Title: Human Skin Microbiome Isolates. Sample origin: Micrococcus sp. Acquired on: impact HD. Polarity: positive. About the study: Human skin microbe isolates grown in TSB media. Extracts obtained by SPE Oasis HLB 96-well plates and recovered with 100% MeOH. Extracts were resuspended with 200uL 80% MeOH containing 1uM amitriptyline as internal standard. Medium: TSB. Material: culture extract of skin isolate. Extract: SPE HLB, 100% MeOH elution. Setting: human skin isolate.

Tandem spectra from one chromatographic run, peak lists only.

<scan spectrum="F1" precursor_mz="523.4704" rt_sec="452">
<masses>523.4709 95.0563 109.0731 85.0705 123.0898 137.1068 83.0552 81.0377 97.0704 151.1265 225.2029 111.0905 521.4354 207.1934 138.1119 85.0340 327.2443</masses>
<heights>1.000 0.359 0.186 0.132 0.129 0.118 0.102 0.096 0.086 0.083 0.083 0.070 0.054 0.049 0.046 0.045 0.042</heights>
</scan>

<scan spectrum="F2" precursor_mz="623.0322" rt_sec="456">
<masses>623.0320 540.0034 477.9853 558.0159 475.9900 393.9636 455.9816 415.9666 413.9713 541.0105 331.9442 351.9513 289.9305 457.9810 333.9376</masses>
<heights>1.000 0.965 0.390 0.308 0.210 0.203 0.166 0.142 0.115 0.109 0.095 0.087 0.059 0.051 0.042</heights>
</scan>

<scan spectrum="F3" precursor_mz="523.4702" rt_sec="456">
<masses>523.4701 109.0735 123.0897 95.0559 81.0382 137.1073 97.0709 521.2671 83.0556 207.1933 190.8841 463.2609 225.2017 96.0586 197.1100</masses>
<heights>1.000 0.199 0.135 0.133 0.119 0.087 0.075 0.069 0.066 0.062 0.057 0.057 0.054 0.046 0.046</heights>
</scan>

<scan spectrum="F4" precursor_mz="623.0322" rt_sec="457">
<masses>540.0038 623.0308 477.9854 558.0146 393.9634 455.9825 475.9897 413.9716 415.9666 331.9436 541.0061 351.9515 457.9816 289.9301 353.9481 290.9173 287.9366</masses>
<heights>1.000 0.995 0.391 0.320 0.231 0.198 0.178 0.129 0.128 0.115 0.098 0.083 0.058 0.056 0.047 0.045 0.041</heights>
</scan>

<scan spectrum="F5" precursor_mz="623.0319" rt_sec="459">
<masses>623.0317 540.0040 477.9855 558.0149 475.9904 393.9643 455.9829 331.9442 413.9703 415.9647 541.0073 351.9514 289.9303 457.9781 269.9239</masses>
<heights>1.000 0.886 0.363 0.312 0.193 0.192 0.191 0.127 0.125 0.112 0.098 0.075 0.058 0.049 0.043</heights>
</scan>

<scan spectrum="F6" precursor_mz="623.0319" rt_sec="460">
<masses>540.0038 623.0309 477.9859 558.0142 475.9890 393.9624 455.9840 331.9451 415.9638 413.9706 541.0099 351.9514 353.9488 269.9240 478.9851 289.9318</masses>
<heights>1.000 0.981 0.337 0.337 0.221 0.195 0.176 0.126 0.120 0.113 0.112 0.075 0.053 0.049 0.047 0.044</heights>
</scan>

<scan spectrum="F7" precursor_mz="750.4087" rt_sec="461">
<masses>709.3809 711.3823 710.3856 712.3820 579.4587 580.4650 198.9566 693.3481 713.3864</masses>
<heights>1.000 0.543 0.473 0.195 0.169 0.051 0.048 0.034 0.032</heights>
</scan>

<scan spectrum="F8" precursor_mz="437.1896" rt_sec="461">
<masses>437.1891 435.2096 237.0935</masses>
<heights>1.000 0.054 0.054</heights>
</scan>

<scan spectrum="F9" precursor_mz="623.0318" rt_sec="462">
<masses>540.0039 623.0311 477.9857 558.0158 393.9645 475.9891 455.9830 413.9710 415.9673 331.9445 541.0062 351.9510 457.9816 289.9314 478.9834 333.9397 353.9466 290.9163</masses>
<heights>1.000 0.936 0.416 0.313 0.206 0.197 0.195 0.138 0.133 0.122 0.089 0.078 0.066 0.055 0.046 0.041 0.041 0.040</heights>
</scan>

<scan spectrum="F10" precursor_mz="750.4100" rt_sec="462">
<masses>709.3823 711.3817 710.3846 712.3839 579.4580 580.4619</masses>
<heights>1.000 0.572 0.562 0.217 0.060 0.036</heights>
</scan>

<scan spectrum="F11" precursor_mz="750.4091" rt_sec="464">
<masses>709.3839 711.3824 710.3866 712.3850 579.4583 198.9545 580.4628 713.3961</masses>
<heights>1.000 0.501 0.454 0.169 0.105 0.047 0.031 0.030</heights>
</scan>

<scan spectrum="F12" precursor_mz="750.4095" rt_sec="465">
<masses>709.3812 711.3802 710.3854 712.3846 198.9555 713.3862</masses>
<heights>1.000 0.481 0.458 0.191 0.048 0.033</heights>
</scan>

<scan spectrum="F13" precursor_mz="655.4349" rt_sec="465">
<masses>655.4338 460.2919 461.2939 445.2646 283.2529 311.2844 446.2739 418.2474 462.3020 297.2682 537.4827</masses>
<heights>1.000 0.953 0.369 0.341 0.115 0.100 0.066 0.044 0.042 0.033 0.029</heights>
</scan>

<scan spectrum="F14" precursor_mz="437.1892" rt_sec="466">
<masses>437.1876 114.0995 435.2011 221.0990 435.3031</masses>
<heights>1.000 0.051 0.039 0.035 0.032</heights>
</scan>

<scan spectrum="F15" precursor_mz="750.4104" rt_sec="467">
<masses>709.3824 711.3820 710.3849 712.3821 198.9573</masses>
<heights>1.000 0.583 0.511 0.225 0.041</heights>
</scan>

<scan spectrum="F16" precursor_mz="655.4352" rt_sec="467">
<masses>655.4347 460.2907 445.2681 461.2943 283.2500 446.2717 311.2851 297.2712 653.2822 478.3036 443.2914 255.1231 462.3007 447.2724 417.2358 370.3248 559.4608</masses>
<heights>1.000 0.694 0.331 0.204 0.165 0.088 0.082 0.059 0.046 0.042 0.034 0.033 0.030 0.029 0.028 0.025 0.023</heights>
</scan>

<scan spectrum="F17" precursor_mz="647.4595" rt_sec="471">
<masses>647.4594 608.4169 441.2802 291.1041 347.1678 609.4216 147.0927 189.1466 591.3824 348.1785 645.3529 442.2953 385.2224 593.4834 403.2342 80.9182</masses>
<heights>1.000 0.209 0.123 0.082 0.081 0.075 0.064 0.049 0.043 0.037 0.037 0.035 0.032 0.030 0.027 0.026</heights>
</scan>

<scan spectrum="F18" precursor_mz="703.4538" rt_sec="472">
<masses>194.9846 645.3687 703.4519 646.3735 509.4538 196.9873 510.4546 647.3690 531.4396 355.0627 195.9871 223.0459</masses>
<heights>1.000 0.495 0.197 0.183 0.181 0.048 0.048 0.040 0.034 0.034 0.033 0.032</heights>
</scan>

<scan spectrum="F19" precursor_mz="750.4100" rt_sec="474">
<masses>709.3829 711.3828 710.3853 712.3838</masses>
<heights>1.000 0.542 0.451 0.184</heights>
</scan>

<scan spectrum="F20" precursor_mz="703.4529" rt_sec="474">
<masses>194.9839 645.3693 646.3719 703.4511 509.4534 647.3779 195.9866 510.4638 532.4401 701.4333 535.4336 531.4321</masses>
<heights>1.000 0.767 0.393 0.191 0.170 0.081 0.059 0.055 0.054 0.047 0.035 0.034</heights>
</scan>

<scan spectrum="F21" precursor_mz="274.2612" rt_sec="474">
<masses>274.2611 88.0460 256.2502 106.0575 254.2357 100.0474 218.0645</masses>
<heights>1.000 0.173 0.170 0.110 0.103 0.059 0.048</heights>
</scan>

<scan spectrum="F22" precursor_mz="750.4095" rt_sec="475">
<masses>709.3832 711.3817 710.3871 712.3846 713.3857</masses>
<heights>1.000 0.574 0.494 0.213 0.047</heights>
</scan>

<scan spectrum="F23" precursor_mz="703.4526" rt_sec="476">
<masses>645.3672 194.9838 646.3730 509.4521 703.4587 647.3760 535.4288 510.4542 176.9725 195.9865</masses>
<heights>1.000 0.724 0.383 0.154 0.107 0.092 0.063 0.062 0.036 0.031</heights>
</scan>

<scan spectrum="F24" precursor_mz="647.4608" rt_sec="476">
<masses>647.4598 608.4179 441.2869 347.1692 291.1017 609.4214 645.3625 442.2919 147.0927 591.3918 158.9412 348.1719 403.2303 237.0909 385.2252 645.5701 593.4692 235.0397 644.5292</masses>
<heights>1.000 0.259 0.184 0.142 0.101 0.089 0.050 0.042 0.039 0.037 0.035 0.032 0.030 0.030 0.028 0.028 0.027 0.026 0.025</heights>
</scan>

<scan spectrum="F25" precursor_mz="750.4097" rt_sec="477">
<masses>709.3815 711.3813 710.3850 712.3833</masses>
<heights>1.000 0.534 0.467 0.192</heights>
</scan>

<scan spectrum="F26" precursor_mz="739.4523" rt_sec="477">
<masses>739.4526 198.9562 475.2412 497.2203 216.9685 287.1832 498.2269 423.1824 176.9743 665.4104</masses>
<heights>1.000 0.634 0.084 0.077 0.075 0.044 0.033 0.033 0.020 0.020</heights>
</scan>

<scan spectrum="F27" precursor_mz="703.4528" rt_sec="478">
<masses>194.9842 645.3685 646.3727 509.4551 703.4577 647.3751 510.4559 195.9878 531.4370 355.0621</masses>
<heights>1.000 0.952 0.441 0.203 0.165 0.139 0.095 0.055 0.035 0.031</heights>
</scan>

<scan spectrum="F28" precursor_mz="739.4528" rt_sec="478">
<masses>739.4510 198.9561 216.9705 497.2243 475.2382 287.1822 423.1856 176.9715 199.9588</masses>
<heights>1.000 0.581 0.082 0.072 0.072 0.046 0.038 0.032 0.027</heights>
</scan>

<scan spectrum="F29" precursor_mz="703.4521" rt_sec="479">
<masses>645.3694 194.9838 646.3726 703.4525 509.4529 510.4596 647.3790 195.9887 535.4326 701.4360 355.0618</masses>
<heights>1.000 0.977 0.410 0.151 0.140 0.084 0.075 0.040 0.036 0.035 0.030</heights>
</scan>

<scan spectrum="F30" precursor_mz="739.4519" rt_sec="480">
<masses>739.4515 198.9556 475.2417 216.9684 497.2240 176.9711 287.1848 423.1810 498.2238</masses>
<heights>1.000 0.729 0.080 0.078 0.073 0.043 0.038 0.035 0.024</heights>
</scan>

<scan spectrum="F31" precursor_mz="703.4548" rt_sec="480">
<masses>194.9848 645.3691 509.4534 646.3740 703.4527 510.4575 535.4281 647.3722 531.4298 195.9867 511.4594</masses>
<heights>1.000 0.392 0.273 0.189 0.167 0.078 0.055 0.053 0.042 0.040 0.034</heights>
</scan>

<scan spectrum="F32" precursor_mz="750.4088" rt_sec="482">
<masses>709.3820 711.3819 710.3856 712.3849 713.3851 693.3486</masses>
<heights>1.000 0.559 0.504 0.211 0.037 0.031</heights>
</scan>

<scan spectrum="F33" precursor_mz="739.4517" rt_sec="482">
<masses>739.4510 198.9560 497.2236 216.9680 475.2405 287.1851 423.1808 498.2281 299.2448 199.9578 176.9714</masses>
<heights>1.000 0.707 0.086 0.083 0.067 0.044 0.033 0.029 0.022 0.022 0.021</heights>
</scan>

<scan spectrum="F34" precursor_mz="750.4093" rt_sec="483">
<masses>709.3823 711.3819 710.3862 712.3853 713.3822</masses>
<heights>1.000 0.535 0.487 0.208 0.036</heights>
</scan>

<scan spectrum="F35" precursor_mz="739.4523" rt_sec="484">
<masses>739.4529 198.9562 216.9684 475.2379 497.2242 287.1850 423.1826 176.9730 498.2259</masses>
<heights>1.000 0.737 0.095 0.084 0.080 0.052 0.041 0.028 0.024</heights>
</scan>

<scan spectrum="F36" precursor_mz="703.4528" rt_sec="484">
<masses>194.9844 509.4527 703.4552 510.4583 123.0924 531.4344 701.4292</masses>
<heights>1.000 0.149 0.102 0.083 0.036 0.036 0.036</heights>
</scan>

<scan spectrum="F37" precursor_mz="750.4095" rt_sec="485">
<masses>709.3829 711.3821 710.3856 712.3846 713.3855</masses>
<heights>1.000 0.558 0.495 0.201 0.036</heights>
</scan>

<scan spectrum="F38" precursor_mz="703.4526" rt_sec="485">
<masses>194.9840 703.4525 509.4523 195.9878 510.4564 355.0630 701.4340</masses>
<heights>1.000 0.222 0.194 0.064 0.058 0.045 0.037</heights>
</scan>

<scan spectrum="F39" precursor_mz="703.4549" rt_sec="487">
<masses>194.9843 509.4579 703.4583 510.4614 531.4342 355.0634 701.4340 137.1081 176.9724 645.3661</masses>
<heights>1.000 0.176 0.144 0.118 0.055 0.044 0.034 0.034 0.033 0.030</heights>
</scan>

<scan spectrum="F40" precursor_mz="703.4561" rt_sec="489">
<masses>194.9840 703.4579 509.4526 510.4537 226.9359 195.9890 531.4309 356.0594 549.4417 109.0720</masses>
<heights>1.000 0.206 0.182 0.074 0.049 0.044 0.037 0.034 0.034 0.031</heights>
</scan>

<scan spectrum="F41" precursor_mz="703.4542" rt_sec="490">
<masses>194.9843 703.4514 509.4552 510.4566 195.9865 531.4355 549.4550 700.6370</masses>
<heights>1.000 0.241 0.220 0.107 0.102 0.090 0.044 0.041</heights>
</scan>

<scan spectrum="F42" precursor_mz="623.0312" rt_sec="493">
<masses>540.0037 623.0334 477.9863 558.0158 475.9894 393.9643 455.9851 331.9448 413.9704 541.0073 351.9505 415.9685 457.9763 309.9409 289.9323 287.9370 559.0173 353.9480</masses>
<heights>1.000 0.917 0.344 0.338 0.237 0.159 0.144 0.124 0.111 0.106 0.102 0.096 0.049 0.048 0.048 0.044 0.042 0.041</heights>
</scan>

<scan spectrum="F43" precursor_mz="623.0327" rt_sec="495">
<masses>623.0332 540.0042 558.0139 477.9853 475.9892 393.9655 455.9835 331.9436 413.9698 541.0079 415.9661 351.9521 289.9335 457.9785 287.9351 478.9817 290.9153 494.0012 353.9482 373.9579</masses>
<heights>1.000 0.968 0.344 0.341 0.201 0.184 0.167 0.134 0.103 0.097 0.093 0.077 0.071 0.063 0.061 0.056 0.052 0.046 0.043 0.039</heights>
</scan>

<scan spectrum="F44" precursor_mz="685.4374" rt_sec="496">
<masses>685.4374</masses>
<heights>1.000</heights>
</scan>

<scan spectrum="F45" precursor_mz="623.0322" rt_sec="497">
<masses>540.0045 623.0323 477.9856 558.0150 393.9640 413.9676 455.9813 475.9919 415.9652 331.9433 541.0061 289.9309 351.9482 309.9426 478.9863 352.9370 287.9346 457.9765 373.9568 349.9565 329.9516</masses>
<heights>1.000 0.948 0.356 0.259 0.254 0.170 0.166 0.164 0.129 0.111 0.100 0.085 0.080 0.058 0.052 0.051 0.050 0.049 0.048 0.042 0.040</heights>
</scan>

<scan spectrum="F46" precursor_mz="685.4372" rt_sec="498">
<masses>685.4372</masses>
<heights>1.000</heights>
</scan>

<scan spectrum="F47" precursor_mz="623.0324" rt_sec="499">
<masses>623.0315 540.0031 558.0172 477.9829 475.9892 455.9834 393.9659 415.9660 413.9710 541.0060 351.9496 331.9452 457.9818 289.9287 333.9403 353.9474 373.9572</masses>
<heights>1.000 0.941 0.378 0.344 0.226 0.222 0.215 0.119 0.116 0.096 0.095 0.069 0.055 0.053 0.046 0.043 0.042</heights>
</scan>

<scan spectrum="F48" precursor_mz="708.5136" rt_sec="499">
<masses>551.3251 607.3920 495.2636 663.4547 552.3327 608.3925 496.2656 664.4591 439.1996 523.4666 609.3986 665.4600 497.2736 440.2076 553.3286 705.4661 194.9845 311.2826 706.4803 511.4622</masses>
<heights>1.000 0.978 0.887 0.706 0.430 0.398 0.387 0.330 0.172 0.112 0.068 0.058 0.046 0.043 0.037 0.036 0.034 0.034 0.034 0.033</heights>
</scan>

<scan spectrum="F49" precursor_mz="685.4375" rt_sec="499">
<masses>685.4371</masses>
<heights>1.000</heights>
</scan>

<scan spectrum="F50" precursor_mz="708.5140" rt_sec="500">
<masses>551.3266 607.3907 663.4556 495.2633 608.3937 664.4591 552.3295 496.2681 439.1962 609.3995 665.4629 523.4714 497.2675 553.3375 524.4790</masses>
<heights>1.000 0.774 0.740 0.686 0.354 0.310 0.292 0.255 0.109 0.099 0.092 0.070 0.069 0.042 0.031</heights>
</scan>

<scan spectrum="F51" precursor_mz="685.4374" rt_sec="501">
<masses>685.4373</masses>
<heights>1.000</heights>
</scan>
